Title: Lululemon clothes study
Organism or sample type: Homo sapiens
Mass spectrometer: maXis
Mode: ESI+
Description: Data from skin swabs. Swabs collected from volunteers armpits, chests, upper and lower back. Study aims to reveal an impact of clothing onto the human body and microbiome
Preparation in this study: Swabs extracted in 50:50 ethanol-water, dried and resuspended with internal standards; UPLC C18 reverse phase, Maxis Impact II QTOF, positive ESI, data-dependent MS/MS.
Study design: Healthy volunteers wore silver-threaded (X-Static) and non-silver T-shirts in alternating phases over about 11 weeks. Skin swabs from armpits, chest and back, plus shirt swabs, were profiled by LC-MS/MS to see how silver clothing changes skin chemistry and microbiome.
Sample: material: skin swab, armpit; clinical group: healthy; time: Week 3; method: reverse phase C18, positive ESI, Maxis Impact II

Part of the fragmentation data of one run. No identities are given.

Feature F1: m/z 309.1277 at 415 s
m/z Height
99.079 7
207.052 4
211.075 4
254.194 4
273.878 8
277.214 4
290.140 4
304.774 3
309.130 100

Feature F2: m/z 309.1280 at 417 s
m/z Height
101.057 4
105.070 4
113.032 3
117.092 3
137.040 3
141.127 2
161.132 3
235.140 4
255.163 4
293.248 4
295.154 3
307.268 3
309.131 100

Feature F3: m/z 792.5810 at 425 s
m/z Height
87.073 7
101.124 19
115.146 58
116.148 8
117.125 90
118.130 7
135.138 7
159.184 8
173.204 100
174.210 17
175.184 59
176.191 10
217.241 8
231.231 10
231.262 25
232.262 12
233.242 54
234.246 11
249.276 9
289.320 7
291.301 17
292.301 11
349.361 21
367.385 7
407.418 13
408.427 11
436.385 11
465.468 7

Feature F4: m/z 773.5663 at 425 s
m/z Height
101.126 8
115.145 67
116.151 12
117.124 17
157.163 6
173.204 100
174.208 10
175.185 10
191.222 11
231.263 52
232.264 9
233.242 10
249.280 26
250.258 6
250.276 6
289.322 39
290.320 9
291.299 11
307.343 11
309.318 10
347.381 12
349.372 6
365.396 7
367.374 9
713.674 6
713.751 97
714.751 33
715.755 11

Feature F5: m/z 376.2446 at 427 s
m/z Height
115.117 31
173.080 52
173.153 29
173.182 48
174.126 100
203.148 56
204.145 33
229.764 56
231.130 44
231.176 54
232.173 56
247.100 52
247.156 39
261.202 31
265.141 29
271.182 43
289.176 51
290.223 33
295.330 39
307.194 75
308.195 43
343.395 39
347.237 82
347.285 56
348.243 29
357.352 34

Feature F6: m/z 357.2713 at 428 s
m/z Height
77.065 5
97.071 5
98.907 4
99.086 10
101.101 6
115.083 6
115.118 42
117.099 100
118.100 18
135.110 12
137.116 4
137.140 4
157.132 6
173.130 4
173.165 17
174.168 7
175.143 73
176.144 12
193.154 7
233.189 38
234.193 6
251.199 5
291.232 9
291.353 4
309.252 8
322.328 5
339.304 4
349.277 6

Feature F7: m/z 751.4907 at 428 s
m/z Height
115.127 33
191.029 35
249.082 34
251.076 30
265.211 35
308.106 28
349.158 28
364.157 28
365.171 31
384.414 34
385.261 100
385.757 57
386.141 27
386.268 74
386.760 39
387.748 38
425.351 27
427.774 44
439.322 27
540.310 29
541.301 37
597.356 49
599.349 44
600.384 33
655.404 31
658.401 33
736.592 34
749.517 56

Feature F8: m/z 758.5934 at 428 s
m/z Height
97.107 27
115.085 40
115.120 100
115.155 48
118.102 35
173.104 33
173.168 36
174.167 31
175.154 40
176.152 36
184.089 41
189.021 36
227.140 42
231.208 32
232.219 26
234.196 33
292.115 27
293.075 48
303.806 33
365.161 30
385.267 37
385.762 49
503.326 31
538.988 32
576.057 28
713.600 32
754.542 67
755.537 30

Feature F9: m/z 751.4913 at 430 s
m/z Height
97.107 5
99.083 6
166.097 4
181.049 4
191.016 5
221.152 5
237.191 5
239.145 6
249.093 8
260.093 6
309.125 4
363.216 5
385.240 4
386.244 7
386.724 5
397.213 7
398.890 4
435.780 6
445.269 5
451.319 6
461.167 4
502.904 4
513.237 4
565.276 7
597.274 4
688.479 4
749.419 4
751.501 100

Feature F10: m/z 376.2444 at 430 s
m/z Height
81.033 20
117.088 20
145.060 17
173.154 15
174.049 25
174.088 30
185.044 16
189.026 17
191.055 23
203.116 18
223.090 23
232.130 20
247.080 29
249.058 21
249.105 21
277.062 16
289.127 12
290.117 13
295.227 22
297.036 13
306.128 15
309.223 12
330.168 15
331.215 26
347.143 19
347.206 19
348.706 23
376.248 100

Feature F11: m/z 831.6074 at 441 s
m/z Height
115.111 32
117.092 15
159.137 9
173.152 88
174.157 14
175.132 10
175.157 7
191.164 13
231.195 44
233.175 18
247.180 6
249.203 24
289.239 21
290.242 10
291.213 6
307.245 18
310.235 6
347.280 11
365.290 12
423.335 7
465.345 6
523.383 5
541.391 7
771.581 100
772.584 25
773.592 10
774.587 7
829.633 7

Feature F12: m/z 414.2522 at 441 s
m/z Height
89.060 18
114.968 24
115.110 19
143.047 20
149.097 20
159.974 15
175.077 27
191.027 18
203.094 16
207.009 16
208.010 17
210.979 18
211.028 24
246.046 17
247.048 37
248.043 20
252.064 28
268.163 18
304.104 17
305.097 22
309.093 19
330.091 15
344.153 15
349.144 19
367.261 17
406.188 18
412.275 18
414.255 100

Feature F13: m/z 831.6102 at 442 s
m/z Height
115.074 11
115.112 37
117.098 8
159.137 12
173.152 100
174.155 12
175.130 8
177.146 7
191.165 12
231.195 60
232.195 12
233.176 10
249.205 27
289.232 15
290.237 9
307.252 18
308.254 8
347.278 19
349.255 9
365.293 15
423.335 15
424.331 10
425.308 7
523.388 11
771.580 91
772.590 37
773.597 13
829.620 7

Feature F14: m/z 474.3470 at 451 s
m/z Height
81.031 11
81.068 11
99.043 8
99.080 83
115.075 16
117.090 100
118.094 14
127.106 7
157.122 77
158.126 14
159.135 9
175.131 64
176.134 17
193.141 13
206.137 7
215.163 18
233.172 49
234.178 12
273.206 7
291.217 17
349.255 10
353.229 7
367.268 10
371.237 9
407.292 12
443.286 9
470.339 7
472.364 12

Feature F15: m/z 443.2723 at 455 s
m/z Height
97.102 24
115.113 40
161.013 25
161.134 40
173.152 33
174.069 26
174.145 29
175.114 26
176.069 22
189.009 21
189.047 25
191.024 27
207.013 36
209.036 25
211.031 32
223.994 21
247.046 45
249.061 39
262.062 24
264.069 24
304.100 28
305.091 37
307.101 55
308.091 25
308.116 25
367.260 23
370.147 25
443.278 100

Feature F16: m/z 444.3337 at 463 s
m/z Height
99.082 6
101.096 5
115.074 11
115.111 42
116.116 5
117.091 100
118.095 11
135.103 4
159.136 3
173.153 25
174.157 7
175.132 66
176.134 7
233.174 32
234.178 3
251.184 5
291.216 9
292.218 5
309.226 5
349.259 5

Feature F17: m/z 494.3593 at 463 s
m/z Height
81.069 9
97.065 28
99.081 30
99.113 10
101.095 14
111.119 14
115.076 43
116.073 12
117.062 10
117.090 100
118.092 9
157.122 35
158.124 11
159.135 10
175.132 51
176.135 15
195.150 12
215.151 11
233.175 43
274.161 11
283.083 9
283.210 11
291.203 10
309.089 10
449.374 10
472.299 12
473.293 22
473.804 19

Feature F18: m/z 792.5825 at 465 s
m/z Height
99.082 7
101.096 15
115.078 12
115.112 57
116.115 5
117.091 79
118.093 6
157.121 9
159.137 6
173.153 100
174.156 18
175.133 59
176.134 15
191.166 6
193.136 5
231.159 11
231.194 31
233.175 50
234.175 5
249.203 7
291.216 24
349.258 19
350.259 5
407.304 9
425.309 5
465.343 8
466.345 5
524.381 6

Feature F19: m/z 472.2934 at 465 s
m/z Height
115.078 22
115.111 36
116.115 26
135.100 19
173.153 100
175.127 22
187.027 25
191.020 35
195.122 22
203.091 21
206.031 22
209.034 23
210.037 21
212.100 30
246.034 22
247.046 50
249.059 38
250.070 30
251.051 20
305.091 37
306.110 26
307.125 22
321.176 22
348.702 22
363.142 20
365.130 30
423.188 29
472.297 88

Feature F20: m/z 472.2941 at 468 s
m/z Height
115.078 27
115.113 65
116.125 29
117.091 46
173.150 28
191.017 27
203.111 36
209.037 27
231.047 38
234.051 49
247.049 27
248.043 31
249.063 40
251.060 36
265.020 27
305.088 39
305.118 33
306.076 37
307.069 35
309.102 58
313.270 26
319.170 26
350.687 28
365.144 53
386.228 33
423.191 72
463.225 40
472.297 100

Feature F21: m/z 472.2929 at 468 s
m/z Height
98.104 32
115.111 94
116.075 34
116.118 51
117.091 46
161.011 38
175.138 33
191.013 69
193.011 36
233.211 51
247.043 38
249.063 90
262.091 49
264.054 36
289.091 47
306.100 68
307.106 100
313.277 55
349.111 33
349.254 32
364.139 43
365.150 40
369.130 34
377.224 32
405.180 32
420.188 66
423.197 38
455.385 60

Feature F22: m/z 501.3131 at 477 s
m/z Height
101.097 18
115.054 16
115.113 44
116.112 20
117.094 17
161.008 14
173.152 31
175.133 25
189.004 14
191.002 18
191.025 23
192.019 16
207.012 17
209.016 21
215.127 16
251.063 24
251.199 21
261.127 16
289.094 19
305.086 14
307.104 23
308.085 15
309.091 18
347.125 14
360.170 17
405.193 16
481.239 15
501.313 100

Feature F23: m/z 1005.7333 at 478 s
m/z Height
101.094 11
115.111 49
117.090 14
157.125 10
159.144 7
173.153 100
174.163 9
175.136 13
191.161 15
231.195 53
232.198 10
234.183 9
235.185 7
249.035 7
249.206 23
289.234 21
291.218 13
307.248 8
347.283 10
348.280 14
365.287 9
369.259 7
482.384 8
945.590 7
945.712 75
946.705 50
947.720 12
1003.765 10

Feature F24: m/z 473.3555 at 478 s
m/z Height
99.081 5
101.096 5
115.075 7
115.112 33
117.091 100
118.095 5
173.153 27
174.154 4
175.133 54
176.136 5
233.174 22
234.179 4
291.216 7

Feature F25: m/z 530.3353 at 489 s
m/z Height
115.074 17
115.110 40
116.116 14
117.092 31
132.982 16
163.008 14
173.153 53
174.169 15
191.020 22
193.003 16
195.011 16
209.033 22
210.020 19
218.044 14
231.217 17
233.053 16
234.185 14
247.048 26
251.062 16
260.044 14
265.059 28
291.128 16
307.100 21
309.268 17
338.228 21
365.146 21
476.242 21
530.342 100

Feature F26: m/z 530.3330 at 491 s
m/z Height
115.073 22
115.113 52
115.150 36
116.112 28
117.092 68
173.153 23
173.190 27
175.030 27
189.003 32
190.996 23
191.019 45
204.994 24
209.034 46
211.032 26
213.035 24
233.168 25
247.046 23
247.072 29
249.050 24
249.056 28
265.045 25
307.098 30
310.176 23
348.144 24
420.196 29
423.180 26
483.234 26
530.339 100

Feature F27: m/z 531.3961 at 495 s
m/z Height
97.069 5
99.080 4
101.097 17
102.097 4
115.077 7
115.111 47
116.114 5
117.090 100
118.095 9
135.100 7
173.119 5
173.154 42
174.154 7
175.133 63
176.133 11
177.134 4
191.022 4
231.194 9
233.174 31
235.179 4
249.061 4
251.182 4
291.216 15
349.256 9
407.299 6
423.184 5
425.309 6
465.344 5

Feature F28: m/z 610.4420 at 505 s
m/z Height
83.088 10
97.065 10
99.081 52
100.084 12
101.095 20
115.076 51
117.091 98
118.093 22
157.123 91
158.124 23
159.135 32
160.145 11
172.144 10
173.112 13
174.121 12
175.132 100
176.135 26
176.157 10
193.157 12
215.165 17
233.173 42
233.211 12
234.176 16
291.210 27
349.259 26
407.296 13
465.331 18
582.429 13

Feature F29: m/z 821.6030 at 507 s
m/z Height
87.045 3
99.082 6
101.096 13
115.075 12
115.112 65
116.115 5
117.091 70
118.094 5
157.123 5
159.140 5
173.154 100
174.156 15
175.133 51
191.162 4
231.164 4
231.195 21
232.202 4
233.174 44
234.178 5
249.204 5
251.185 4
289.237 5
291.217 21
292.220 4
349.257 10
407.301 6
465.340 5
523.386 3

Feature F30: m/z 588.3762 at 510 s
m/z Height
106.948 22
115.111 64
117.089 27
157.118 26
163.006 22
173.152 39
175.069 34
175.135 42
176.138 38
189.004 19
207.015 21
213.006 23
231.189 22
233.173 24
247.043 50
249.060 19
265.068 19
289.096 20
291.221 22
307.112 33
347.134 37
363.151 24
367.150 21
405.181 30
406.172 20
423.196 38
541.255 31
588.381 100

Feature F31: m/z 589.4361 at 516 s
m/z Height
83.086 7
87.042 5
101.096 18
115.076 12
115.112 47
116.115 6
117.091 100
118.093 6
159.136 7
173.153 55
175.132 61
176.137 10
177.123 5
189.006 5
209.030 6
231.193 13
233.173 30
234.177 5
291.178 5
291.216 19
309.226 5
349.263 8
350.253 7
367.264 7
407.304 7
408.301 5
460.122 4
523.384 6

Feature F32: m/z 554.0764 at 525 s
m/z Height
81.033 10
83.084 13
87.042 14
99.080 13
115.075 23
115.114 23
116.116 15
117.092 74
118.114 10
157.123 15
173.118 15
173.154 29
174.156 12
175.130 100
176.137 14
197.119 10
231.197 13
233.175 48
234.188 14
235.170 14
251.177 15
291.221 21
314.211 12
365.290 24
407.295 11
447.257 13
492.572 11
550.633 12

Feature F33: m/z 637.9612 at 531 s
m/z Height
81.035 19
82.033 20
115.112 71
116.082 23
116.114 20
117.089 66
118.092 24
173.154 100
175.127 43
177.152 19
231.194 34
232.201 20
289.238 18
291.216 20
349.267 28
367.265 22
389.262 20
447.316 23
486.342 19
487.318 22
505.313 20
617.408 20
626.985 24
627.474 34
629.461 20
637.964 25

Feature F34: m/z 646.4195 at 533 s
m/z Height
101.097 17
115.065 21
115.113 18
116.112 22
117.092 49
131.105 18
159.136 21
161.962 17
173.157 100
174.075 23
175.090 21
175.135 20
178.993 17
203.091 36
209.027 21
215.227 21
247.043 20
249.041 24
289.241 21
305.125 20
307.107 35
369.145 19
482.243 22
523.250 21
541.426 26
542.427 18
632.653 18
646.424 85

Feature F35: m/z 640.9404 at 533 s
m/z Height
115.110 36
117.091 37
139.073 14
173.152 86
174.160 20
231.150 14
231.194 32
233.174 19
283.271 18
290.251 14
331.207 14
347.338 14
385.265 14
389.250 15
447.289 14
503.346 16
505.340 16
511.000 15
601.416 14
621.414 18
637.955 33
638.296 14
638.468 18
638.605 17
638.960 27
638.986 20
640.945 100

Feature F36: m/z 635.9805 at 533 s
m/z Height
101.094 24
115.074 14
115.112 50
115.154 13
117.091 40
173.153 100
174.157 42
175.125 15
175.157 21
189.149 16
215.156 21
231.196 35
243.173 16
283.261 19
299.236 15
311.292 14
371.242 20
388.270 23
424.335 17
429.271 28
465.345 16
486.347 15
487.319 25
505.334 15
543.379 14
563.381 15
629.435 26
629.981 24

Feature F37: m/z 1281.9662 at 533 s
m/z Height
115.077 56
115.107 35
116.109 19
173.153 66
174.140 30
175.127 36
231.196 100
232.202 18
275.198 31
289.238 36
307.233 21
347.290 39
483.343 18
521.406 34
541.389 13
551.846 8
646.427 39
1005.486 23
1062.648 18
1257.080 16
1267.630 10
1268.573 22
1276.594 22
1276.850 18
1277.469 16
1278.872 25
1279.883 17
1281.979 70

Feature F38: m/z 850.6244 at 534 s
m/z Height
101.096 16
115.076 16
115.113 57
117.091 100
117.116 11
118.072 11
157.124 12
159.137 19
173.152 100
174.158 15
175.134 75
231.196 38
232.184 15
233.176 44
249.211 10
289.239 17
290.153 12
291.215 35
292.221 21
309.226 15
349.257 16
407.299 16
408.294 17
465.340 15
481.401 12
523.371 12
657.459 11
847.672 11

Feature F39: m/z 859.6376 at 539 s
m/z Height
101.099 16
115.076 24
115.110 74
117.090 72
118.094 16
135.103 35
135.119 20
157.128 18
173.153 100
173.983 16
174.152 26
175.101 26
175.133 56
176.133 21
193.149 17
231.197 64
232.197 19
233.173 52
235.170 17
272.203 18
275.221 17
289.226 27
291.214 31
371.233 16
407.298 22
483.356 18
523.368 21
658.467 20

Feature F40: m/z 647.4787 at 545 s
m/z Height
99.081 7
101.095 12
115.075 24
115.112 94
116.115 8
117.091 95
118.093 6
135.101 4
157.124 5
159.138 7
173.123 4
173.154 100
174.157 9
175.132 56
176.135 7
191.163 4
231.194 13
233.175 61
234.178 8
289.196 5
291.217 14
292.215 6
309.228 4
349.256 12
350.263 5
407.301 8
465.344 4
483.347 4

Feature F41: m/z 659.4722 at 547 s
m/z Height
97.103 10
101.096 26
115.075 11
115.111 53
117.090 59
118.095 19
158.943 9
173.154 100
174.155 28
175.133 67
175.164 9
191.115 10
231.197 20
233.173 27
234.177 11
243.165 10
247.190 9
289.244 15
291.224 23
292.221 15
303.225 11
331.217 9
347.280 9
349.264 15
407.304 21
465.349 9
487.322 9
523.377 10

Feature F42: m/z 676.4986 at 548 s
m/z Height
99.082 5
101.097 7
115.077 15
115.112 68
116.115 16
117.091 77
118.093 11
135.101 8
157.124 7
159.136 10
173.118 5
173.153 100
174.139 5
174.159 16
175.133 63
231.158 5
231.194 22
233.175 51
234.177 7
251.186 5
289.240 5
291.216 15
292.220 7
309.224 5
349.259 19
407.303 9
465.339 7
523.386 5

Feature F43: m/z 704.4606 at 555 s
m/z Height
99.079 29
115.071 25
115.111 22
116.118 16
117.090 52
157.115 14
159.136 18
173.154 100
174.152 16
175.132 31
176.135 15
231.050 17
231.195 24
232.202 15
233.170 40
247.038 21
249.041 18
271.090 15
307.107 24
349.282 18
350.262 17
365.111 15
405.193 16
483.220 16
484.350 15
656.363 18
701.514 15
704.470 35

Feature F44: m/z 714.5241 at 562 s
m/z Height
97.066 5
99.082 6
101.096 11
115.074 10
115.111 55
116.115 7
117.091 61
118.095 6
159.140 8
173.118 5
173.154 100
174.156 12
175.133 56
176.135 7
231.192 21
232.200 5
233.175 41
249.202 7
272.196 5
289.228 6
291.216 17
307.245 5
349.255 13
365.289 5
369.255 4
407.299 13
465.346 5
581.425 6

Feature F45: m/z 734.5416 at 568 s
m/z Height
99.079 10
101.097 13
115.073 11
115.112 64
115.148 10
117.091 97
118.090 13
119.105 7
157.122 10
159.138 18
173.153 100
174.157 19
175.134 40
176.134 16
189.146 8
231.195 14
233.058 7
233.173 62
234.181 12
255.070 10
291.216 35
292.223 11
309.218 10
349.260 20
367.268 11
407.293 11
465.349 11
483.237 7

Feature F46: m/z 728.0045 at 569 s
m/z Height
115.110 41
117.089 20
158.108 8
159.126 9
173.152 22
175.130 7
189.154 9
231.195 13
232.195 9
272.199 8
369.263 9
372.231 7
386.273 11
423.322 7
427.302 9
505.311 9
543.376 11
563.397 10
601.425 7
603.410 8
621.412 8
716.998 10
725.036 11
725.533 13
726.045 8
728.009 100

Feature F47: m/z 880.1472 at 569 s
m/z Height
97.103 14
101.098 51
115.075 26
115.111 89
117.091 74
136.121 15
157.125 12
159.140 17
173.153 100
174.157 33
175.132 78
186.931 12
191.131 20
231.190 33
233.173 41
234.212 12
247.190 16
249.204 14
273.208 16
291.218 40
349.254 18
350.261 14
367.264 13
407.298 29
466.318 13
524.377 13
697.517 14
833.623 13

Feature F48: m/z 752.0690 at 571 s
m/z Height
115.114 100
118.094 45
173.148 34
173.162 39
173.185 42
175.130 52
231.198 85
231.253 53
301.213 37
302.230 45
307.250 34
308.239 48
311.221 50
347.282 34
349.408 68
422.339 34
427.297 34
444.834 35
445.308 61
447.286 40
463.258 52
485.341 39
506.333 35
543.373 37
601.420 42
621.407 35
626.975 37
746.044 45

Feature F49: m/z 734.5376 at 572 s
m/z Height
99.079 14
101.094 11
115.076 25
115.110 77
117.090 54
117.111 12
118.099 13
134.091 12
155.109 11
173.153 100
174.155 22
175.130 61
176.135 12
231.198 23
233.176 49
234.179 13
249.195 11
273.215 11
289.243 11
291.213 19
293.234 13
319.251 13
349.254 15
367.292 11
407.258 14
407.289 16
407.314 20
582.433 13

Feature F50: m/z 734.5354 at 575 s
m/z Height
101.096 23
102.099 6
115.075 23
115.111 64
116.116 15
117.091 65
118.093 6
135.102 7
157.123 7
159.135 7
173.154 100
174.155 22
175.132 77
175.154 7
191.161 9
231.198 18
233.173 37
234.179 8
251.190 8
261.213 6
291.171 6
291.216 18
292.211 6
349.255 17
465.340 6
483.351 6
581.414 7
599.440 10

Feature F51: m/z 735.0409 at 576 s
m/z Height
101.096 6
115.075 21
115.111 78
117.091 90
118.094 10
157.119 10
159.137 12
173.152 100
173.183 8
174.154 16
175.111 8
175.132 73
176.137 17
177.145 6
191.165 10
215.162 6
231.194 14
232.195 6
233.173 69
234.177 6
262.206 6
289.235 12
291.216 12
349.258 10
367.267 6
407.305 10
465.350 5
639.451 6
